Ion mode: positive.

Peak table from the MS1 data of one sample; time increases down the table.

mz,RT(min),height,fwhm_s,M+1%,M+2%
630.585,17.76,3.9e1,10,-,-
550.531,17.76,3.9e1,10,-,-
534.497,17.76,3.8e1,8,-,-
553.550,17.76,3.6e1,3,-,-
575.526,17.76,3.5e1,9,-,-
365.895,17.76,1.3e1,3,-,-
636.626,17.77,4.7e1,3,-,-
648.632,17.77,4.6e1,6,-,-
564.547,17.77,4.5e1,13,-,-
567.564,17.77,3.3e1,4,-,-
537.511,17.77,3.1e1,3,-,-
504.450,17.77,1.7e1,5,-,-
578.569,17.77,5.5e1,3,-,-
678.672,17.77,4.3e1,3,-,-
674.659,17.77,4.1e1,3,-,-
607.588,17.77,3.7e1,4,-,-
600.546,17.77,3.2e1,3,-,-
559.493,17.77,2.4e1,4,-,-
149.933,17.77,1.4e1,4,-,-
620.610,17.78,5.8e1,5,-,-
593.574,17.78,4.7e1,4,-,-
666.670,17.78,4.1e1,5,-,-
496.480,17.78,2.0e1,6,-,-
481.441,17.78,1.6e1,4,-,-
483.453,17.78,1.1e1,5,-,-
508.485,17.79,2.4e1,6,-,-
652.650,17.81,3.7e1,2,-,-
192.979,17.82,5.6e1,2,-,-
296.880,17.82,4.6e1,2,-,-
467.268,17.82,4.3e1,3,-,-
389.802,17.83,3.4e1,3,-,-
547.690,17.83,2.4e1,3,-,-
451.252,17.83,2.2e1,4,-,-
722.621,17.83,1.7e1,5,-,-
224.993,17.83,3.4e1,2,-,-
403.814,17.83,2.9e1,5,-,-
358.812,17.84,5.1e1,7,-,-
391.795,17.84,4.2e1,3,-,-
479.714,17.84,3.4e1,5,-,-
124.957,17.84,2.7e1,6,-,-
156.970,17.86,5.1e1,3,-,-
420.789,17.86,2.7e1,2,-,-
525.687,17.86,1.3e1,4,-,-
165.986,17.87,6.2e1,6,-,-
163.997,17.88,2.3e1,5,-,-
174.960,17.88,4.2e1,4,-,-
133.928,17.88,3.1e1,4,-,-
167.983,17.89,1.0e1,4,-,-
199.983,17.90,5.6e1,5,-,-
255.915,17.91,1.3e1,2,-,-
275.886,17.92,5.9e1,8,-,-
223.994,17.92,3.4e1,4,-,-
169.979,17.94,6.0e1,16,-,-
199.989,17.94,3.3e1,4,-,-
244.387,17.94,8.1e0,6,-,-
145.935,17.95,4.7e1,6,-,-
148.470,17.95,1.6e1,5,-,-
208.418,17.95,1.0e1,7,-,-
112.960,17.96,5.6e1,18,-,-
259.891,17.96,5.5e1,12,-,-
110.520,17.96,3.9e1,14,-,-
262.862,17.96,2.8e1,7,-,-
144.983,17.97,3.2e1,5,-,-
146.981,17.97,2.1e1,8,-,-
131.974,17.97,2.0e1,13,-,-
410.790,17.97,1.3e1,7,-,-
114.970,17.98,6.0e1,8,-,-
156.971,17.98,5.6e1,5,-,-
204.963,17.98,1.7e1,4,-,-
512.823,17.99,5.0e1,6,-,-
183.984,17.99,3.1e1,3,-,-
206.433,17.99,1.6e1,3,-,-
105.958,17.99,1.1e1,3,-,-
199.985,18.00,2.0e1,4,-,-
158.005,18.00,1.9e1,6,-,-
273.890,18.00,1.4e1,5,-,-
113.018,18.00,1.1e1,7,-,-
218.872,18.00,1.0e1,6,-,-
525.701,18.01,1.6e1,3,-,-
271.888,18.01,1.5e1,3,-,-
263.866,18.02,4.4e1,4,-,-
109.020,18.02,1.9e1,12,-,-
137.989,18.02,1.5e1,5,-,-
136.464,18.02,1.5e1,6,-,-
248.868,18.03,1.6e1,3,-,-
137.968,18.03,1.3e1,4,-,-
127.456,18.03,1.1e1,4,-,-
267.888,18.03,8.1e0,2,-,-
155.988,18.04,2.0e1,3,-,-
185.918,18.04,1.3e1,8,-,-
552.647,18.04,1.0e1,4,-,-
129.951,18.05,1.6e1,4,-,-
103.959,18.05,1.2e1,8,-,-
122.966,18.05,1.0e1,5,-,-
276.899,18.05,3.7e1,5,-,-
361.799,18.05,2.2e1,4,-,-
180.992,18.05,2.0e1,6,-,-
230.889,18.05,1.3e1,4,-,-
245.870,18.05,1.1e1,5,-,-
480.717,18.06,3.4e1,13,-,-
117.934,18.06,2.4e1,5,-,-
213.888,18.06,1.4e1,3,-,-
256.892,18.07,3.3e1,7,-,-
271.892,18.07,1.0e1,3,-,-
302.893,18.07,8.6e0,3,-,-
111.517,18.07,8.5e0,9,-,-
512.816,18.08,2.7e1,3,-,-
285.894,18.08,2.7e1,11,-,-
184.988,18.09,2.4e1,6,-,-
138.978,18.09,1.3e1,5,-,-
145.929,18.10,2.5e1,4,-,-
218.868,18.10,1.5e1,5,-,-
277.860,18.10,1.0e1,3,-,-
146.976,18.11,1.2e1,3,-,-
193.919,18.11,1.0e1,4,-,-
420.792,18.11,8.9e0,4,-,-
115.970,18.12,3.8e1,4,-,-
235.875,18.12,1.5e1,6,-,-
259.893,18.13,4.6e1,4,-,-
129.954,18.13,1.1e1,7,-,-
145.933,18.14,4.0e1,6,-,-
275.888,18.14,3.1e1,4,-,-
264.871,18.14,1.0e1,5,-,-
509.718,18.15,3.0e1,5,-,-
127.455,18.15,1.3e1,5,-,-
117.935,18.16,2.5e1,6,-,-
151.955,18.16,1.0e1,5,-,-
117.961,18.16,1.6e1,7,-,-
125.969,18.16,1.0e1,6,-,-
105.963,18.16,9.8e0,4,-,-
276.901,18.17,3.0e1,4,-,-
260.879,18.17,2.9e1,3,-,-
242.894,18.17,1.3e1,5,-,-
144.985,18.18,1.0e1,4,-,-
111.022,18.19,3.4e1,7,-,-
509.724,18.19,2.2e1,4,-,-
235.872,18.19,1.2e1,8,-,-
155.993,18.19,1.1e1,4,-,-
112.023,18.20,1.1e1,6,-,-
101.963,18.20,1.0e1,3,-,-
108.960,18.21,9.1e0,5,-,-
299.901,18.21,1.0e1,3,-,-
363.794,18.22,4.3e1,4,-,-
241.888,18.22,2.5e1,5,-,-
259.893,18.23,3.2e1,4,-,-
310.858,18.23,9.1e0,6,-,-
114.969,18.25,4.2e1,14,-,-
408.792,18.26,4.5e1,10,-,-
112.957,18.27,1.9e1,5,-,-
244.866,18.27,1.5e1,4,-,-
112.013,18.27,1.2e1,5,-,-
146.939,18.28,1.1e1,4,-,-
111.970,18.31,3.1e1,4,-,-
140.998,18.32,1.1e1,8,-,-
137.966,18.32,9.1e0,3,-,-
157.999,18.32,1.5e1,10,-,-
262.857,18.32,1.2e1,4,-,-
110.019,18.33,2.1e1,5,-,-
137.970,18.33,1.1e1,6,-,-
129.953,18.33,9.1e0,4,-,-
304.891,18.34,1.8e1,3,-,-
117.937,18.35,2.1e1,4,-,-
135.947,18.35,1.8e1,5,-,-
184.990,18.35,1.5e1,6,-,-
318.796,18.35,1.2e1,6,-,-
303.891,18.36,2.2e1,4,-,-
276.893,18.37,1.6e1,4,-,-
118.942,18.38,2.4e1,6,-,-
275.875,18.38,1.1e1,4,-,-
145.931,18.38,3.8e1,2,-,-
118.946,18.38,2.1e1,8,-,-
126.967,18.38,1.1e1,4,-,-
263.871,18.39,3.6e1,6,-,-
154.991,18.39,2.1e1,5,-,-
101.968,18.41,8.1e0,4,-,-
149.959,18.42,1.4e1,4,-,-
453.791,18.43,1.4e1,6,-,-
112.958,18.44,2.1e1,12,-,-
186.956,18.45,5.3e1,5,-,-
145.936,18.45,4.4e1,3,-,-
184.982,18.45,1.3e1,4,-,-
115.965,18.46,1.1e1,5,-,-
182.982,18.47,3.6e1,3,-,-
275.894,18.47,1.1e1,6,-,-
256.897,18.47,9.7e0,4,-,-
135.943,18.48,1.7e1,5,-,-
107.952,18.51,1.5e1,4,-,-
154.969,18.52,1.5e1,4,-,-
131.973,18.52,8.7e0,4,-,-
408.792,18.54,2.5e1,4,-,-
287.893,18.54,1.9e1,6,-,-
241.895,18.54,1.1e1,5,-,-
193.921,18.54,1.0e1,8,-,-
100.931,18.55,1.1e1,6,-,-
100.937,18.56,1.4e1,7,-,-
363.783,18.56,1.2e1,6,-,-
338.843,18.59,9.1e0,4,-,-
241.888,18.60,1.4e1,6,-,-
143.961,18.61,5.2e1,21,-,-
408.787,18.62,2.0e1,7,-,-
114.970,18.62,1.7e1,11,-,-
263.867,18.63,2.2e1,5,-,-
146.938,18.63,2.1e1,7,-,-
145.935,18.65,4.0e1,4,-,-
114.965,18.65,1.6e1,4,-,-
130.968,18.66,5.0e1,42,-,-
128.951,18.66,4.9e1,10,-,-
107.949,18.67,1.7e1,7,-,-
111.973,18.69,1.4e1,6,-,-
107.951,18.70,1.1e1,2,-,-
163.942,18.71,1.6e1,7,-,-
145.927,18.71,3.0e1,5,-,-
117.935,18.72,3.4e1,20,-,-
139.964,18.72,3.2e1,14,-,-
338.837,18.72,1.0e1,5,-,-
408.794,18.73,1.8e1,6,-,-
193.923,18.73,9.1e0,4,-,-
186.962,18.77,3.9e1,6,-,-
118.944,18.78,5.6e1,45,-,-
263.866,18.78,2.0e1,5,-,-
100.938,18.81,1.1e1,4,-,-
235.874,18.82,1.1e1,8,-,-
111.975,18.83,9.1e0,4,-,-
156.970,18.84,1.2e1,6,-,-
145.930,18.86,4.6e1,11,-,-
186.959,18.86,3.9e1,8,-,-
146.941,18.87,2.3e1,8,-,-
146.945,18.87,2.4e1,6,-,-
100.931,18.87,1.5e1,2,-,-
111.971,18.88,1.0e1,3,-,-
128.952,18.90,4.1e1,12,-,-
101.966,18.90,1.2e1,4,-,-
159.968,18.91,2.0e1,5,-,-
258.883,18.92,3.2e1,11,-,-
117.935,18.97,3.3e1,9,-,-
100.934,18.98,1.8e1,2,-,-
453.787,18.98,9.1e0,8,-,-
135.950,18.99,3.1e1,5,-,-
163.942,19.00,1.7e1,7,-,-
145.935,19.02,5.0e1,11,-,-
143.963,19.02,2.9e1,3,-,-
182.971,19.02,1.2e1,4,-,-
139.967,19.03,2.4e1,5,-,-
156.969,19.05,1.1e1,4,-,-
186.959,19.06,3.7e1,5,-,-
135.945,19.08,4.4e1,17,-,-
112.966,19.08,8.2e0,5,-,-
140.996,19.09,9.1e0,7,-,-
142.957,19.10,1.9e1,7,-,-
159.965,19.10,1.7e1,3,-,-
117.936,19.11,3.8e1,22,-,-
146.937,19.11,2.2e1,5,-,-
100.934,19.13,1.4e1,8,-,-
143.959,19.14,3.9e1,10,-,-
163.945,19.15,2.0e1,18,-,-
128.952,19.16,4.0e1,13,-,-
163.095,19.19,1.4e1,4,-,-
118.946,19.20,4.4e1,12,-,-
146.942,19.20,2.0e1,2,-,-
100.930,19.21,9.1e0,6,-,-
143.963,19.22,3.1e1,7,-,-
135.947,19.24,3.5e1,14,-,-
145.932,19.25,4.1e1,8,-,-
142.967,19.25,1.6e1,5,-,-
139.963,19.27,2.0e1,9,-,-
163.105,19.27,9.1e0,3,-,-
263.868,19.28,1.2e1,5,-,-
130.965,19.29,3.3e1,6,-,-
114.974,19.29,1.1e1,4,-,-
142.963,19.30,2.0e1,6,-,-
146.938,19.35,1.9e1,4,-,-
139.968,19.35,1.5e1,3,-,-
241.892,19.36,9.1e0,4,-,-
142.960,19.37,2.2e1,6,-,-
100.932,19.37,9.1e0,3,-,-
163.940,19.39,1.5e1,4,-,-
130.968,19.44,3.6e1,3,-,-
